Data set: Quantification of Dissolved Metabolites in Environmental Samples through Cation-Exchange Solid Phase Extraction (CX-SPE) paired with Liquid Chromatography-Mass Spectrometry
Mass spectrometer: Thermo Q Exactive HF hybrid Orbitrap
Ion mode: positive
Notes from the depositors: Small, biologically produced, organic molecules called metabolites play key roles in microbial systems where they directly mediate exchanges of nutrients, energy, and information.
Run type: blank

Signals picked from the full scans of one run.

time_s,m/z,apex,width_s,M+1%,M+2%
277,314.179,2.2e4,62,-,-
277,207.124,2.2e4,90,-,-
277,410.374,2.2e4,24,-,-
277,443.032,2.1e4,8,-,-
277,242.285,2.1e4,16,-,-
277,152.071,2.0e4,31,-,-
277,197.097,1.9e4,8,-,-
277,422.202,1.7e4,31,-,-
277,256.264,1.7e4,24,-,-
278,383.153,2.6e4,37,-,-
278,550.709,2.6e4,47,-,-
278,132.056,2.1e4,8,-,-
278,105.034,2.0e4,16,-,-
279,82.945,1.8e4,12,-,-
280,108.081,2.1e4,32,-,-
280,663.453,1.8e4,22,-,-
280,717.126,1.6e4,24,-,-
280,210.185,1.5e4,23,-,-
280,292.036,9.3e4,153,-,-
280,151.092,2.5e4,26,-,-
280,151.032,2.2e4,34,-,-
280,251.223,1.8e4,15,-,-
280,331.186,1.6e4,10,-,-
281,445.666,2.7e4,59,-,-
281,288.144,1.9e4,82,-,-
281,167.118,1.5e4,11,-,-
282,112.062,1.1e5,16,-,-
282,331.201,3.1e4,150,-,-
282,352.260,2.0e4,12,-,-
282,120.102,1.8e4,11,-,-
282,138.969,1.7e4,16,-,-
284,208.170,2.8e4,206,-,-
284,281.150,2.1e4,58,-,-
284,136.971,2.0e4,14,-,-
284,102.055,1.7e4,20,-,-
284,78.956,1.5e4,6,-,-
285,234.185,1.9e4,21,-,-
286,416.373,1.7e4,14,-,-
287,335.978,1.7e4,11,-,-
287,141.102,1.6e4,6,-,-
288,164.118,1.9e4,9,-,-
288,318.300,1.7e4,14,-,-
289,257.151,8.4e4,15,-,-
289,143.118,2.3e4,35,-,-
289,226.211,2.1e4,5,-,-
289,406.189,1.7e4,9,-,-
289,329.171,1.5e4,9,-,-
289,152.118,1.4e4,6,-,-
290,217.089,1.7e4,12,-,-
291,158.118,1.9e4,36,-,-
291,297.192,1.8e4,15,-,-
292,105.045,1.1e5,8,-,-
292,246.134,2.0e4,63,-,-
292,381.109,1.5e4,9,-,-
293,126.077,3.4e4,17,-,-
293,366.211,2.5e4,69,-,-
293,86.097,2.1e4,29,-,-
294,134.118,7.7e4,26,-,-
294,96.056,6.0e4,14,-,-
294,120.056,3.6e4,21,-,-
294,134.097,2.3e4,16,-,-
294,177.113,2.0e4,33,-,-
294,354.337,1.5e4,10,-,-
295,273.089,7.0e4,29,-,-
295,108.045,2.2e4,6,-,-
295,95.050,1.7e4,5,-,-
296,292.014,6.2e4,292,-,-
296,487.654,4.4e4,19,-,-
296,93.034,2.9e4,380,-,-
296,106.065,2.7e4,21,-,-
296,345.181,2.3e4,198,-,-
296,91.042,2.2e4,105,-,-
296,144.081,2.2e4,35,-,-
296,286.201,2.1e4,11,-,-
296,148.993,3.5e4,17,-,-
296,335.029,3.4e4,15,-,-
296,320.058,2.5e4,17,-,-
296,397.398,2.1e4,11,-,-
296,140.071,2.0e4,44,-,-
296,220.169,2.0e4,11,-,-
296,121.076,1.8e4,11,-,-
296,131.082,1.7e4,14,-,-
296,141.102,1.7e4,6,-,-
296,741.230,1.6e4,9,-,-
297,179.118,3.3e4,69,-,-
297,108.056,2.2e4,14,-,-
297,85.051,2.2e4,13,-,-
297,316.176,1.9e4,27,-,-
297,209.013,1.7e4,20,-,-
298,297.192,2.4e4,13,-,-
298,124.112,1.4e4,7,-,-
299,210.185,1.8e4,17,-,-
299,105.034,1.8e4,7,-,-
300,243.149,5.1e4,277,-,-
300,118.117,3.2e4,21,-,-
300,224.092,1.9e4,9,-,-
300,422.203,1.6e4,8,-,-
300,163.123,1.6e4,10,-,-
301,105.045,1.1e5,4,-,-
301,247.166,3.4e4,33,-,-
301,700.097,2.6e4,14,-,-
301,141.047,2.5e4,21,-,-
301,212.901,2.5e4,13,-,-
301,620.943,2.4e4,6,-,-
301,572.631,2.4e4,7,-,-
301,245.095,2.3e4,84,-,-
301,430.019,2.2e4,22,-,-
301,104.107,2.1e4,27,-,-
301,381.239,2.0e4,7,-,-
301,218.211,2.0e4,17,-,-
301,358.234,1.9e4,39,-,-
301,371.327,1.8e4,8,-,-
301,82.066,1.4e4,9,-,-
302,336.147,4.9e4,221,-,-
302,227.266,2.2e4,24,-,-
302,314.179,2.1e4,51,-,-
302,323.175,2.0e4,8,-,-
302,241.003,2.0e4,7,-,-
302,412.992,2.0e4,19,-,-
302,329.171,1.8e4,16,-,-
302,167.118,1.8e4,23,-,-
302,354.336,1.7e4,14,-,-
302,591.403,1.6e4,11,-,-
303,284.197,4.8e4,28,-,-
303,123.941,3.0e4,14,-,-
303,97.065,2.6e4,262,-,-
303,424.599,2.1e4,15,-,-
303,294.134,2.0e4,59,-,-
303,289.176,1.8e4,20,-,-
303,164.093,1.7e4,7,-,-
304,136.062,1.0e5,24,-,-
304,615.120,7.7e4,15,-,-
304,192.945,5.3e4,16,-,-
304,489.010,4.7e4,14,-,-
304,262.144,3.8e4,57,-,-
304,339.264,3.4e4,34,-,-
304,250.941,2.5e4,72,-,-
304,258.243,1.9e4,29,-,-
304,410.374,1.8e4,11,-,-
304,244.118,1.8e4,22,-,-
304,255.207,1.8e4,7,-,-
304,225.123,1.7e4,17,-,-
305,404.032,1.1e5,16,-,-
305,277.922,2.7e4,13,-,-
305,150.091,1.9e4,38,-,-
305,177.113,1.6e4,18,-,-
306,382.109,2.7e4,15,-,-
306,170.118,2.4e4,23,-,-
306,136.076,2.3e4,97,-,-
306,420.006,2.2e4,13,-,-
306,140.107,2.1e4,15,-,-
306,216.124,1.6e4,8,-,-
307,166.080,4.3e4,20,-,-
308,105.045,1.2e5,7,-,-
308,126.077,3.3e4,8,-,-
308,680.480,2.8e4,143,-,-
308,550.709,2.7e4,15,-,-
308,436.342,2.2e4,23,-,-
308,256.264,2.1e4,39,-,-
308,161.096,2.1e4,149,-,-
308,165.139,2.0e4,8,-,-
308,439.211,2.0e4,21,-,-
308,212.164,1.9e4,12,-,-
308,406.057,1.8e4,8,-,-
308,94.053,1.8e4,15,-,-
308,398.265,1.8e4,16,-,-
309,153.102,2.8e4,35,-,-
309,134.090,2.5e4,17,-,-
309,103.095,1.6e4,8,-,-
309,141.102,1.5e4,8,-,-
309,181.102,6.7e4,15,-,-
309,136.971,2.0e4,35,-,-
309,416.215,1.7e4,8,-,-
309,230.118,1.7e4,9,-,-
309,108.056,1.5e4,4,-,-
310,146.081,2.5e4,37,-,-
310,141.066,2.1e4,17,-,-
310,178.986,1.8e4,7,-,-
310,506.040,1.8e4,5,-,-
311,105.045,1.1e5,5,-,-
311,135.097,1.0e5,21,18,-
311,212.901,2.4e4,7,-,-
311,227.262,2.3e4,19,-,-
311,220.169,1.9e4,23,-,-
311,105.034,1.5e4,10,-,-
312,95.050,1.6e4,8,-,-
313,164.136,2.0e4,10,-,-
314,191.129,1.5e4,8,-,-
315,120.081,4.0e4,42,-,-
315,151.091,3.7e4,32,-,-
315,464.993,2.4e4,90,-,-
315,154.086,2.0e4,53,-,-
316,308.197,1.9e4,25,-,-
316,370.186,1.6e4,13,-,-
317,420.120,1.1e5,164,-,-
317,127.125,3.7e4,15,-,-
317,275.277,3.5e4,308,-,-
317,540.535,2.3e4,61,-,-
317,277.155,1.8e4,19,-,-
317,252.137,1.8e4,8,-,-
317,181.033,1.7e4,11,-,-
317,85.040,1.6e4,14,-,-
318,126.077,3.8e4,10,-,-
318,407.050,3.2e4,243,-,-
318,410.183,2.6e4,21,-,-
318,536.165,1.9e4,20,-,-
318,281.150,1.8e4,17,-,-
318,215.088,1.4e4,15,-,-
319,113.060,2.1e4,19,-,-
319,261.160,1.9e4,13,-,-
319,344.228,1.7e4,12,-,-
319,228.215,1.5e4,17,-,-
320,173.130,2.9e4,13,-,-
320,143.118,2.0e4,36,-,-
320,224.092,2.0e4,17,-,-
320,164.118,1.5e4,32,-,-
320,190.097,1.5e4,15,-,-
321,474.144,2.9e4,31,-,-
321,416.021,2.4e4,25,-,-
321,212.901,2.3e4,9,-,-
321,355.102,2.2e4,17,-,-
321,251.985,2.1e4,26,-,-
321,280.170,1.9e4,8,-,-
321,381.109,1.8e4,18,-,-
322,445.667,2.7e4,27,-,-
322,139.098,2.7e4,145,-,-
322,226.053,2.6e4,51,-,-
322,452.321,2.5e4,53,-,-
322,138.969,2.0e4,16,-,-
322,88.022,2.0e4,24,-,-
322,115.050,1.9e4,12,-,-
322,245.079,1.8e4,35,-,-
322,241.003,1.8e4,16,-,-
322,164.093,1.8e4,12,-,-
322,124.112,1.5e4,12,-,-
323,210.185,2.0e4,10,-,-
323,251.223,1.9e4,21,-,-
323,434.038,1.8e4,6,-,-
323,137.082,1.7e4,17,-,-
323,89.060,1.6e4,21,-,-
324,157.170,4.3e4,96,-,-
324,141.113,2.0e4,16,-,-
324,119.086,1.7e4,8,-,-
325,140.959,2.0e4,16,-,-
325,141.139,1.8e4,36,-,-
325,717.126,1.8e4,16,-,-
325,218.211,1.6e4,10,-,-
325,340.122,2.3e4,22,-,-
325,308.197,2.3e4,11,-,-
325,150.112,2.1e4,23,-,-
325,149.060,2.0e4,30,-,-
325,252.137,1.9e4,7,-,-
325,261.160,1.8e4,14,-,-
325,170.097,1.4e4,11,-,-
326,82.053,1.9e4,55,-,-
326,134.097,1.7e4,12,-,-
327,216.095,3.0e4,172,-,-
327,126.077,2.6e4,8,-,-
327,318.300,2.5e4,40,-,-
327,369.101,2.4e4,42,-,-
327,475.143,2.4e4,14,-,-
327,227.258,2.1e4,12,-,-
327,504.124,1.9e4,8,-,-
327,154.086,1.9e4,8,-,-
327,150.091,1.7e4,8,-,-
327,155.082,1.5e4,13,-,-
328,209.128,2.1e4,21,-,-
328,255.207,1.8e4,10,-,-
328,216.124,1.8e4,26,-,-
328,180.113,1.7e4,5,-,-
328,242.284,1.6e4,8,-,-
328,329.171,1.6e4,10,-,-
328,185.129,1.3e4,10,-,-
329,114.066,4.7e4,24,-,-
329,313.143,2.9e4,253,-,-
329,178.986,2.2e4,17,-,-
329,258.243,2.0e4,14,-,-
329,135.044,1.5e4,7,-,-
330,105.034,2.2e4,6,-,-
330,466.991,1.9e4,24,-,-
330,181.108,1.7e4,7,-,-
330,524.216,1.5e4,6,-,-
330,205.109,1.5e4,7,-,-
331,430.019,2.6e4,34,-,-
331,406.056,1.8e4,13,-,-
333,86.097,1.8e4,12,-,-
334,124.112,1.4e4,6,-,-
334,164.093,1.4e4,5,-,-
335,244.118,1.7e4,29,-,-
335,198.112,1.7e4,9,-,-
336,153.077,2.8e4,195,-,-
336,550.709,2.7e4,24,-,-
336,244.264,2.2e4,69,-,-
336,95.050,2.0e4,27,-,-
336,96.058,1.9e4,102,-,-
336,190.097,1.8e4,22,-,-
336,234.185,1.8e4,48,-,-
336,370.233,1.7e4,9,-,-
336,300.202,1.7e4,7,-,-
337,136.994,3.3e4,29,-,-
337,152.071,1.9e4,14,-,-
337,252.939,1.8e4,12,-,-
338,105.045,1.0e5,7,-,-
338,94.053,1.7e4,29,-,-
339,227.183,2.8e4,110,-,-
339,88.022,2.3e4,7,-,-
340,189.020,1.9e4,23,-,-
340,283.165,1.5e4,20,-,-
341,144.081,2.4e4,14,-,-
341,67.030,2.2e4,31,-,-
341,86.097,2.1e4,28,-,-
341,245.981,1.8e4,7,-,-
341,163.087,1.8e4,7,-,-
342,96.056,5.5e4,16,-,-
342,112.062,4.6e4,16,-,-
342,120.056,2.9e4,19,-,-
342,106.065,2.7e4,14,-,-
342,302.138,2.5e4,17,-,-
342,382.201,2.1e4,38,-,-
342,217.089,2.1e4,26,-,-
342,141.102,2.0e4,16,-,-
342,202.108,1.8e4,13,-,-
342,97.051,1.8e4,6,-,-
342,101.108,1.5e4,8,-,-
342,134.096,2.1e4,30,-,-
342,127.050,1.8e4,31,-,-
342,228.215,1.4e4,11,-,-
343,371.229,2.2e4,149,-,-
343,85.040,2.0e4,5,-,-
343,308.197,1.9e4,6,-,-
343,113.060,1.8e4,40,-,-
343,146.081,1.7e4,20,-,-
343,105.070,1.6e4,17,-,-
344,105.045,1.1e5,9,-,-
344,108.056,2.5e4,54,-,-
344,256.264,2.4e4,15,-,-
344,188.128,2.3e4,50,-,-
344,207.124,2.2e4,33,-,-
344,148.039,2.0e4,35,-,-
344,164.093,2.0e4,24,-,-
344,410.183,1.9e4,8,-,-
344,141.113,1.9e4,8,-,-
344,140.071,1.9e4,10,-,-
344,185.129,1.9e4,7,-,-
344,328.202,1.8e4,5,-,-
344,150.091,1.7e4,21,-,-
344,335.159,1.7e4,15,-,-
344,316.175,1.6e4,22,-,-
345,108.081,2.6e4,78,-,-
345,132.066,2.3e4,33,-,-
345,194.129,2.0e4,30,-,-
345,121.076,2.0e4,51,-,-
346,89.060,1.4e4,11,-,-
347,132.056,2.4e4,77,-,-
347,412.992,2.3e4,23,-,-
347,128.071,2.1e4,8,-,-
347,136.971,1.7e4,20,-,-
347,119.086,1.6e4,6,-,-
347,152.107,1.4e4,6,-,-
348,252.137,2.3e4,30,-,-
348,82.066,1.4e4,14,-,-
348,251.985,1.4e4,7,-,-
349,280.170,2.0e4,26,-,-
349,85.051,1.6e4,11,-,-
349,277.155,1.6e4,20,-,-
350,140.959,2.4e4,30,-,-
350,182.190,1.5e4,5,-,-
351,180.113,2.2e4,48,-,-
351,225.123,1.8e4,21,-,-
351,137.082,1.8e4,17,-,-
351,108.045,1.7e4,8,-,-
352,126.077,2.7e4,5,-,-
352,239.149,2.6e4,222,-,-
352,84.045,2.0e4,47,-,-
352,140.107,1.9e4,85,-,-
352,88.022,1.7e4,19,-,-
352,251.223,1.7e4,18,-,-
353,216.095,2.9e4,41,-,-
353,124.039,2.5e4,15,-,-
353,167.118,2.2e4,24,-,-
353,245.095,1.8e4,22,-,-
353,242.284,1.7e4,10,-,-
353,328.202,1.6e4,7,-,-
353,281.150,1.6e4,16,-,-
353,156.138,1.5e4,11,-,-
353,193.159,1.5e4,7,-,-
354,151.032,2.6e4,114,-,-
354,436.343,2.0e4,32,-,-
354,189.019,2.0e4,9,-,-
354,185.129,1.6e4,15,-,-
354,135.067,1.6e4,15,-,-
354,173.071,1.4e4,7,-,-
355,166.050,3.8e4,33,-,-
355,288.144,2.4e4,65,-,-
355,101.108,2.1e4,6,-,-
355,258.243,1.8e4,15,-,-
355,115.050,1.6e4,8,-,-
355,289.248,1.4e4,10,-,-
356,181.033,2.3e4,35,-,-
356,188.032,2.3e4,31,-,-
